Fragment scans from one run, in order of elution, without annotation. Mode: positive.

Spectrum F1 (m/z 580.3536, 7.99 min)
396.3602	775
395.3510	1846
394.3268	553
393.3316	622
185.0765	1091
184.0745	10000
125.0069	459
115.0786	543
97.1059	493
81.0744	577

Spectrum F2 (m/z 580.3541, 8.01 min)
578.4083	795
395.3489	1226
303.1856	471
185.0787	574
184.0745	10000
104.1108	2659

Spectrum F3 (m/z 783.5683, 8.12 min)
404.2825	2556
403.2795	10000
184.0748	2203

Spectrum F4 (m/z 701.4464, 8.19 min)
374.2131	2408
373.2092	10000
184.0748	1401

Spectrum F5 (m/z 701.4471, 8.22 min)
374.2137	1530
373.2090	10000
184.0743	5684

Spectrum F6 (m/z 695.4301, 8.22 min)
385.2036	517
368.1947	3049
367.1926	10000
365.1849	549
364.2895	3413
363.2813	8652
353.2679	1186
184.1773	434
147.1080	410

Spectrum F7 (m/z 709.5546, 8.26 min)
380.2835	1995
379.2796	7891
377.2652	793
354.2687	2004
353.2637	10000

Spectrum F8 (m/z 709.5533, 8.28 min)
380.2828	2144
379.2796	8599
377.2619	522
354.2682	2197
353.2644	10000
351.2274	483
349.2086	659

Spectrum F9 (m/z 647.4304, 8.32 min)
362.2100	895
361.2014	4148
345.1912	413
344.2010	2590
343.1920	10000
184.0759	612

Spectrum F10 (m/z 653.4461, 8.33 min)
350.2109	2568
349.2096	10000
349.1643	548
215.1497	565
214.1470	1313

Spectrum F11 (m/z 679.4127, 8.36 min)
679.4163	3745
379.2838	787
326.2090	1431
325.2107	10000

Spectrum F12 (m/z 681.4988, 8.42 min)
679.4236	1469
379.2778	963
376.2282	705
375.2225	1124
354.2627	478
353.2660	1641
349.2111	838
326.2163	1249
325.2088	10000
184.0762	744

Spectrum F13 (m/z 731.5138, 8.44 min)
379.2812	10000
377.2646	1179
375.2264	1000
184.0744	3220

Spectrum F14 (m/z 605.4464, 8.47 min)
421.3672	1462
326.2122	1979
325.2082	10000
208.0009	792
187.1332	723
184.0744	2421
155.0130	608
125.0032	723
121.1033	499
109.1038	453

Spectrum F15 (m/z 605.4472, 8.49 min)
516.3004	450
515.3090	707
421.3637	1434
326.2091	1848
325.2112	10000
184.0741	2084
173.0252	456
109.1075	555
104.1213	487
98.9851	576

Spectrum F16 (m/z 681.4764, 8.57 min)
377.2307	541
376.2290	2334
375.2249	10000
373.2079	736
352.2304	721
351.2253	2964

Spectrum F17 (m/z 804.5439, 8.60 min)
804.5469	10000
747.4858	1713
746.4748	2534
745.4778	6489
622.4847	2456
621.4832	8013
498.2640	3364
497.2580	7549
184.0740	5630
146.9837	6782

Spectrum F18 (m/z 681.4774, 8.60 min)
376.2248	1026
375.2253	6763
374.2107	594
373.2044	1803
352.2292	2252
351.2252	10000
339.2855	714

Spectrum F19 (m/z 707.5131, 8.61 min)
402.2446	1545
401.2375	3042
379.2796	1331
375.2212	490
353.2557	664
352.2289	2312
352.1941	465
351.2256	10000
185.0759	810
184.0737	5166

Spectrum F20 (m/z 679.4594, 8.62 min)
677.4650	573
375.2229	2942
373.2139	1100
367.2811	1377
352.2301	2490
351.2221	10000
350.2067	621
339.2823	3042
236.0255	553
184.0767	1343

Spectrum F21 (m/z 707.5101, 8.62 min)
402.2477	1037
401.2409	3650
379.2668	404
351.2254	1246
185.0760	1418
184.0739	10000

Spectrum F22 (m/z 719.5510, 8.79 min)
380.2856	767
379.2822	4036
378.2469	2183
377.2438	10000
366.3091	802
365.3032	4365
364.2932	534
363.2874	912
184.0768	2566

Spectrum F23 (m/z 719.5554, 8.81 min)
575.5016	1191
380.2808	792
379.2831	4480
378.2441	1757
377.2410	6128
366.3083	1128
365.3015	10000
364.2902	1656
363.2861	3293
184.0758	7803

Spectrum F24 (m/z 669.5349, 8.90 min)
387.2917	750
353.2649	1230
339.2981	807
328.2219	2018
327.2250	10000
325.0846	1076
311.2896	788
237.1114	750
197.0751	970
146.9838	1306

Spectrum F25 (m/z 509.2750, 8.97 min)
509.2800	10000
465.2290	683
453.2085	1146
368.3499	1179
283.2593	623
256.2598	616
235.1258	603
195.0005	1139
170.9778	549
169.1266	502

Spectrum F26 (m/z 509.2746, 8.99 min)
509.2778	10000
465.2432	838
453.2092	1226
381.2957	855
368.3445	1041
323.1410	600
283.2663	1641
149.0968	652
123.0875	882
101.0629	617

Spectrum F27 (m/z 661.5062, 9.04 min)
659.4347	487
599.4941	421
443.2095	469
354.2441	3137
353.2417	10000
352.2285	561
351.2243	1584
332.2925	561
279.1298	500
181.0858	548

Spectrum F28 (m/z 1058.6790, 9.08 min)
574.5295	844
573.5228	3313
572.5216	10000
555.5065	1274
554.5096	2239
536.5006	518

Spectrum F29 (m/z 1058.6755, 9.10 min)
574.5368	684
573.5256	3369
572.5231	10000
555.5178	643
554.5124	2283
282.2787	546

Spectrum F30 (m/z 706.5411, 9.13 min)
544.4919	676
526.4868	1470
300.2851	1031
282.2782	1411
264.2682	947
191.1290	533
184.0749	10000
159.1368	612
133.0894	686
125.0055	577

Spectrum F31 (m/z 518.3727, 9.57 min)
473.3197	876
418.2625	870
417.2515	2195
362.1930	2791
361.1918	10000
306.1352	845
305.1300	3379
249.0658	717

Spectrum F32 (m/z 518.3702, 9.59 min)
474.3172	656
473.3189	1333
418.2547	559
417.2538	3647
363.1940	652
362.1976	2959
361.1914	10000
306.1277	770
305.1273	3115
249.0636	818

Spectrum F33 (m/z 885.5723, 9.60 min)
627.5287	775
496.3052	3547
495.3045	10000
495.1988	889
413.2633	3284
385.2702	836
283.0186	1866
249.1120	651
226.9542	818
135.0064	704

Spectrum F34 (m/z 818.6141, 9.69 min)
483.2908	655
482.2853	3528
481.2814	10000
360.3187	520
184.0755	1093

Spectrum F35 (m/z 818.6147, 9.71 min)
483.2845	590
482.2837	2634
481.2831	10000
360.3250	616
184.0746	1079

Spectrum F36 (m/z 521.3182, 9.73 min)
521.3143	2148
482.2745	2378
481.2841	10000
445.2687	615
351.1688	615
350.9015	579
194.0904	597
184.0725	1882
181.0870	863
135.0050	1470

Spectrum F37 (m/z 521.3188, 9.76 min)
483.2793	534
482.2866	2568
481.2808	10000
453.2253	626
362.1977	431
277.1729	655
195.0988	448
184.0769	660
135.0047	1125
83.0599	488

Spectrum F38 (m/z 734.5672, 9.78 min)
572.5299	1171
555.5181	2076
554.5113	4609
318.2861	1267
301.2871	1038
300.2878	1929
282.2796	3572
264.2621	1746
233.1821	957
184.0744	10000

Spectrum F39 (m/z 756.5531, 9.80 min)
756.5570	10000
184.0739	8618

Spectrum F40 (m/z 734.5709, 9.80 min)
572.5224	3020
555.5106	3455
554.5112	10000
537.5063	1124
536.4954	1953
300.2865	2479
283.2867	1194
282.2777	5938
264.2662	2529
184.0745	4436

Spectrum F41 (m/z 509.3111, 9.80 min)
509.3115	10000
321.2303	508
283.2621	1030
267.1238	493
264.1002	500
251.1349	544
170.9746	522
169.0893	522
147.1206	551
142.9428	725

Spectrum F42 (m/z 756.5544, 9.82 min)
756.5580	10000
184.0739	1652

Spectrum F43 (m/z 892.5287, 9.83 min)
758.5632	1184
757.5618	4668
757.4282	662
756.5560	10000
505.2314	712
199.0930	408

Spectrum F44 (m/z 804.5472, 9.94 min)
804.5457	5122
746.4871	1720
745.4711	3958
622.4826	1556
621.4888	2324
621.4206	1249
204.1683	1210
184.0751	10000
177.1138	1969
146.9853	4285

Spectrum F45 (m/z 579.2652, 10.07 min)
455.2878	506
325.1649	592
291.2071	407
282.2747	1215
251.1261	524
165.9301	413
164.9227	10000
149.1310	611
142.9409	2073
123.0861	512

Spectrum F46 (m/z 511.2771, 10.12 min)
509.2856	573
329.0747	624
283.2610	2352
256.2650	1121
223.0978	693
181.0836	530
170.9756	582
142.9408	10000
124.9466	565
111.0876	839

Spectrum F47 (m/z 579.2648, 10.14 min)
576.4366	582
299.3019	453
282.2778	1205
226.9517	479
164.9223	10000
142.9414	2462
119.0813	433

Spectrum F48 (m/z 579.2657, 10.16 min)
453.2307	714
421.2280	765
398.8763	649
330.8848	620
285.1428	656
282.2806	1523
281.3084	598
223.0910	627
164.9243	10000
142.9432	3682

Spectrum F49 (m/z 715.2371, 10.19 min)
556.5270	629
511.2762	1051
237.1124	1232
233.9157	853
232.9093	10000
216.9160	620
215.1433	603
209.0613	861
164.9220	8276
142.9423	1490

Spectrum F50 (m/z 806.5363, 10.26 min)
804.5332	864
745.4854	1247
740.5505	811
739.5521	4688
738.5493	10000
625.5132	522
621.4840	1382
184.0766	2666
146.9848	3076
86.1029	964

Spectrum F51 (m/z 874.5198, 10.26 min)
808.5753	979
805.5482	743
804.5475	2356
747.4801	567
740.5771	1323
740.5359	1702
739.5530	4436
738.5447	10000
559.5150	1331
269.1314	675

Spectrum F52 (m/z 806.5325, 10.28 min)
804.5518	631
746.4811	403
745.4772	626
740.5610	793
739.5544	3442
738.5485	10000
621.4812	1002
184.0746	1405
146.9853	627

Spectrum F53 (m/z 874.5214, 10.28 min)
808.5958	539
804.5510	781
741.5439	855
740.5444	1357
739.5494	6948
738.5475	10000
559.5316	486
323.1585	507
226.9518	533
146.9825	560

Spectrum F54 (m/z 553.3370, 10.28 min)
551.6270	3218
550.6253	5376
498.2790	3889
497.2785	10000
442.2179	1265
441.2129	2388
309.1745	463
251.0826	433
198.0974	499
142.9387	2102

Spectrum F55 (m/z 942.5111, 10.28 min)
804.5505	621
760.5428	988
740.5422	1212
739.5494	3359
738.5494	10000
409.1767	786
407.2262	688
375.2451	935
226.9480	1309
158.9670	1122

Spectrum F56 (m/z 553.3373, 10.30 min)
551.6306	3303
550.6276	10000
499.2704	759
498.2774	2126
497.2754	6387
442.2142	805
441.2146	2089
211.0951	759
142.9421	3713
123.0414	767

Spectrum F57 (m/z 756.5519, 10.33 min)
756.5554	4104
415.0549	591
381.1527	753
241.1092	645
213.1088	1120
184.0757	10000
177.1056	627
177.0057	663
135.0091	609
86.0985	681

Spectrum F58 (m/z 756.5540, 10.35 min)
756.5597	2252
549.2488	421
481.2613	421
321.1611	404
191.1301	413
184.0743	10000
104.1090	602

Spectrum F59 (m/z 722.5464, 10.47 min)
722.5549	10000
685.4318	1370
654.8584	723
288.9714	706
270.9737	1200
199.1005	732
196.0750	723
184.0742	732
135.0048	698
123.0445	928

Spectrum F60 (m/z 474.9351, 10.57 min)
473.4083	3008
472.4081	10000
472.2994	812
363.1605	638
347.1802	795
270.9756	2030
202.9886	920
197.0925	630
193.1633	663
135.0037	2942

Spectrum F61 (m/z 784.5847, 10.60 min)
784.5877	6211
601.5156	978
579.2738	479
335.2301	458
226.9520	578
195.0963	612
185.0781	637
184.0752	10000
164.9199	716
146.9850	1373

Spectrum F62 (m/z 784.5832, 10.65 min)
784.5897	7578
601.5276	411
367.1663	464
237.1072	486
232.9099	836
196.1025	404
185.0770	446
184.0731	10000
164.9179	482
146.9839	1450

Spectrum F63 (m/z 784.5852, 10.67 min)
784.5900	9351
511.2713	457
232.9086	724
226.9475	580
185.0804	450
184.0739	10000
164.9247	583
146.9809	1036

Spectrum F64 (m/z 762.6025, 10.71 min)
582.5330	2494
564.5305	771
300.2889	984
283.2916	746
282.2764	992
267.1622	837
264.2743	845
226.9516	1403
216.9195	730
184.0734	10000

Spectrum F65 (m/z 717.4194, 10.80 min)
717.4257	1987
498.2776	1886
497.2769	10000
270.9782	732
264.2751	824
238.9845	705
232.9098	2124
164.9220	742
135.9726	714
135.0066	989

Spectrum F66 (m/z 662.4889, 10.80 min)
616.4822	686
595.5125	4292
594.4974	10000
374.2385	788
317.2068	844
311.2945	1112
226.9554	1196
205.1135	732
190.9264	649
107.0890	704

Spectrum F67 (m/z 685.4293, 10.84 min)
685.4311	10000
683.5308	800
482.2668	753
481.2494	912
293.1321	828
249.1050	1016
247.0013	762
226.9485	1006
193.0628	753
176.0665	847

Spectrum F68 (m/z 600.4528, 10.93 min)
533.4655	4021
532.4691	10000
352.9476	672
336.1661	613
297.1646	730
275.1435	740
264.8692	721
158.9675	808
135.0076	896
132.9889	1285

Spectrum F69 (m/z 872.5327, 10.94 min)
808.5729	854
806.5549	618
805.5447	1268
804.5596	1309
647.2899	561
559.5172	553
395.2036	577
342.1902	659
226.9514	10000
158.9690	2252

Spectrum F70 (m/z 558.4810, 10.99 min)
558.4782	10000
467.2366	375
413.2739	364
236.1331	537
216.9204	526
209.0714	375
176.0681	1019
168.1450	369
167.0742	364
158.9693	347

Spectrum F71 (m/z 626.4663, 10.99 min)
560.5084	618
559.4888	4075
558.4847	10000
558.4013	647
279.1509	544
252.0714	515
226.9558	2250
158.9619	721
138.1042	537
123.0450	573

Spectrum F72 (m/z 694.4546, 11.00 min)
560.4883	562
559.4841	3064
559.4318	1019
558.4824	10000
270.9836	928
251.1226	703
226.9514	1089
192.1055	520
176.0630	822
165.0874	618

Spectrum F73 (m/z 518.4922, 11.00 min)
311.1488	574
280.2600	1165
263.2544	1387
262.2502	10000
250.2540	1001
246.0644	566
176.0641	583
163.0722	673
135.1194	574
135.0045	2673

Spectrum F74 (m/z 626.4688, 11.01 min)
560.4907	1103
559.4863	3025
558.4851	10000
495.2637	434
226.9579	640

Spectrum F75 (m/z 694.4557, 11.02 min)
560.4955	1311
559.4861	4744
558.4854	10000
295.1501	574
293.1329	534
286.1378	460
251.0741	486
226.9570	1074
168.0879	493
163.0790	500

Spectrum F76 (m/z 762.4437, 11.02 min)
459.3902	614
270.9749	1049
235.1321	623
227.9563	762
226.9509	10000
184.0756	7397
184.0299	712
158.9668	7979
137.0628	1638
90.9823	909

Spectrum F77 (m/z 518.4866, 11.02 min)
453.2505	709
280.2720	629
263.2485	1230
262.2538	10000
250.2567	1445
235.1996	727
192.1168	718
176.0642	1885
135.1202	664
133.1047	610

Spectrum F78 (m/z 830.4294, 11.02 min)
559.5004	912
558.4859	1505
556.8268	448
295.1560	691
294.9457	610
237.1144	534
226.9536	10000
223.0961	599
158.9671	2024
90.9846	502

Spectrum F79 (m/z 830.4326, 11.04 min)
559.4708	814
558.4854	1088
295.1491	1047
294.9377	1194
237.1058	603
227.9529	649
226.9516	10000
175.0362	656
158.9661	1030
135.0091	632

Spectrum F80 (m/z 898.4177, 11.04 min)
518.9720	803
488.9627	660
362.9373	1195
361.1672	634
353.1927	598
287.0570	607
252.1422	616
226.9515	10000
158.9646	1088
90.9826	999

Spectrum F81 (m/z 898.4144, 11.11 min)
722.9254	701
598.5014	948
558.4857	862
367.1742	720
286.9492	730
270.9736	1317
253.1014	692
226.9525	10000
213.1115	663
158.9639	1488

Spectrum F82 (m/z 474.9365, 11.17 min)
473.3483	681
348.1707	774
270.9744	2407
269.9913	704
226.9494	789
209.0918	673
200.9503	673
137.0979	766
135.0048	10000
134.0194	929

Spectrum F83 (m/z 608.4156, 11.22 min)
608.4155	10000
335.1801	707
311.2960	749
310.2981	721
270.9796	827
237.1054	926
195.1024	749
142.9451	806
135.0059	2869
132.9900	573

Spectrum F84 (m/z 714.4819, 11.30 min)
579.5178	2045
578.5037	10000
577.5234	684
577.4845	1091
576.4837	2612
424.2009	646
344.1760	707
279.1595	792
226.9491	676
134.9990	776

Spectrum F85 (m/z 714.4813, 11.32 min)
629.5446	706
580.5122	931
579.5151	4080
578.5084	10000
577.4905	4316
576.4874	7598
576.4343	765
209.0850	634
199.0997	607
181.1238	587

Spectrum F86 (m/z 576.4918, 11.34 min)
576.4927	10000
573.4998	846
307.1586	509
277.1378	935
247.1293	495
233.1839	475
225.0762	495
191.0399	557
135.0033	578
123.0452	660

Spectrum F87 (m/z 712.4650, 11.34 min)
580.5144	681
579.5105	1685
578.5068	5342
577.4949	2864
576.4946	10000
425.1776	527
385.2587	652
295.1529	491
267.1870	505
137.1393	615

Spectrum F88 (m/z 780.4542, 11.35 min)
226.9508	1309
184.0746	10000
158.9647	1345

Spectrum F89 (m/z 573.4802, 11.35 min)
573.4863	4963
571.4896	10000
570.3917	5630
501.4533	4741
419.2861	4443
221.1148	4221
194.0572	4443
177.0842	4814
135.0093	5039
125.0989	6665

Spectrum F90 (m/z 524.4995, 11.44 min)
506.4866	554
283.2872	577
268.2635	1646
265.2711	799
264.2661	2832
252.2756	743
251.2576	1416
250.2514	10000
238.2479	1559
177.0941	617

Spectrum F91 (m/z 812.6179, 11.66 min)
812.6231	10000
810.5668	735
451.2552	671
406.9536	662
267.1230	917
222.1192	1116
197.1233	671
184.0694	1515
179.1058	645
146.9923	717

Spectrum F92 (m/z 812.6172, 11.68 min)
812.6222	10000
527.4442	285
365.1884	352
307.1160	529
270.9751	303
226.9535	707
209.0838	337
201.1326	337
182.1361	314
146.9793	559

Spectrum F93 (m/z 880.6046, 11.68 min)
814.6224	2035
813.6226	6631
813.5435	770
812.6259	10000
610.4340	603
440.2392	670
233.1891	1801
209.0927	519
195.1006	787
195.0688	528

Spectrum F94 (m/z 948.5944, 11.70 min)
879.7297	613
814.6195	670
813.6283	4136
812.6233	10000
575.5103	502
287.0947	510
271.1443	590
226.9518	2184
206.0256	622
173.1442	701

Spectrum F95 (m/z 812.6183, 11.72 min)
812.6234	10000
809.6188	96
409.2327	95
367.2079	96
325.1693	96
264.2767	104
226.9596	124
221.1131	111
211.0958	93
184.0696	201

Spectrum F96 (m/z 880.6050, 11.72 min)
834.6001	667
815.6281	434
814.6367	1104
813.6256	3921
812.6251	10000
233.1857	1006
226.9530	514

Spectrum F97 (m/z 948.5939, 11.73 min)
814.6393	1176
813.6309	4146
812.6246	10000
810.5931	497
226.9557	684
162.9980	456

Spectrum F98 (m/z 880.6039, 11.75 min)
814.6354	1627
813.6272	4353
812.6182	10000
233.1921	591

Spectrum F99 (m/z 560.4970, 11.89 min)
560.4953	10000
505.3468	418
292.1795	434
240.9144	506
237.1499	423
233.1149	506
193.0832	478
175.0387	418
141.0775	418
137.1292	407

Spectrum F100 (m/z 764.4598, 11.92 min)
562.5024	465
560.5007	1462
443.1912	600
433.2921	426
305.1330	415
248.1404	443
226.9515	10000
184.0797	605
158.9661	8662
90.9815	2288

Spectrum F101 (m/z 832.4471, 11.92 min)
561.5131	559
560.4924	1935
297.1267	431
295.1878	438
295.1501	952
295.1084	566
294.9352	997
226.9508	10000
158.9664	2296

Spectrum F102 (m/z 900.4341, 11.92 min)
367.1708	862
365.1889	3250
365.1312	634
363.1775	575
361.1240	870
359.1477	567
227.9573	590
226.9509	10000
193.1250	553
158.9666	2749

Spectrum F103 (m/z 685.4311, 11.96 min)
685.4301	10000
614.4821	116
467.2975	114
349.1890	123
307.1547	110
293.1731	171
211.0916	97
195.1025	94
193.0863	96
135.0765	96

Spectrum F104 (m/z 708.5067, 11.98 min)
664.4464	2336
663.4486	4070
608.3860	3477
607.3833	7988
553.3228	1106
552.3254	2842
551.3226	10000
496.2668	1671
495.2603	8711
439.1961	1102

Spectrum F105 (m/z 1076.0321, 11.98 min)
521.5051	2683
520.5001	10000
502.4908	894
490.5142	512
415.1910	508
411.2269	492
411.2024	516
409.1902	423
265.2741	556
264.2657	2644

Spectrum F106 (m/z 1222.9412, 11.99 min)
687.4395	1305
686.4393	3420
685.4318	7012
562.5006	677
561.4998	3718
560.4952	10000
559.2652	425

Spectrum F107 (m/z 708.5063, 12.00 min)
665.4586	1481
664.4509	3384
663.4494	7534
608.3886	4766
607.3859	10000
552.3261	3235
551.3242	8276
496.2657	1639
495.2595	5396
439.1964	785

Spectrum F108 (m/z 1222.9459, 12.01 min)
1222.9327	417
687.4393	677
686.4355	4766
686.3594	499
685.4291	6162
562.4927	838
561.4970	4209
560.4963	10000

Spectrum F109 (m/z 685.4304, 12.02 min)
685.4296	10000

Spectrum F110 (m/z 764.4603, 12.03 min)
663.4356	451
560.5012	1163
237.1459	434
227.9559	734
226.9484	8774
159.9727	490
158.9654	10000
102.0907	818
101.0713	673
90.9812	2109

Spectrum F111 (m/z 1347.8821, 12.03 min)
1347.8884	682
687.4342	623
686.4321	5981
685.4294	10000
664.4451	402

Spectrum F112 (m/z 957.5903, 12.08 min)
297.1274	2025
296.1501	1599
295.1484	10000
295.1131	1181
293.1665	2180
293.1342	4568
291.1956	1108
291.1507	872
237.1072	1362
226.9485	1680

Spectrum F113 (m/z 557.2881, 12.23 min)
555.3289	8794
542.5262	7241
366.1756	6982
347.1925	6465
253.1206	8965
226.9627	10000
219.1124	8706
169.0557	6035
164.0944	8794
123.0941	7500

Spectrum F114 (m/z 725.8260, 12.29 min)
687.5437	1108
686.5480	4968
686.4584	464
685.5448	10000
685.4771	682
495.3694	469
237.1489	445
190.0563	445
127.1036	431

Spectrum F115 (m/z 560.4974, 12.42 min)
558.6993	8821
517.4257	10000
446.4873	6559
291.2404	8069
273.1774	7099
257.2363	7638
196.1763	8069
179.1327	6455
138.1189	8282
133.0309	6668

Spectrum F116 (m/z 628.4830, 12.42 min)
561.7064	5845
560.7092	10000
295.2463	746
265.2858	718
223.1797	775
195.1676	689
177.1504	652
170.1489	661
135.0549	1161
123.1021	652

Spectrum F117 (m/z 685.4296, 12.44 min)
683.8715	1075
617.7328	1270
616.7328	5619
615.8194	703
615.7283	10000
325.3409	1091
237.2048	1107
196.1755	857
193.1522	703
125.1483	695

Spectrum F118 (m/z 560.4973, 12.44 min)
443.5194	8406
378.4340	7839
366.3321	8751
309.2643	7498
297.2392	7613
203.1475	9540
197.1534	10000
195.1761	8406
193.1788	7387
177.1671	7046

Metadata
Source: Mus musculus
Acquired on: maXis 4G
Extract: methanol-water (7:3)
Treatment: PLT bile acid gavage
Material: colon
Project: Bile acids gavage experiment
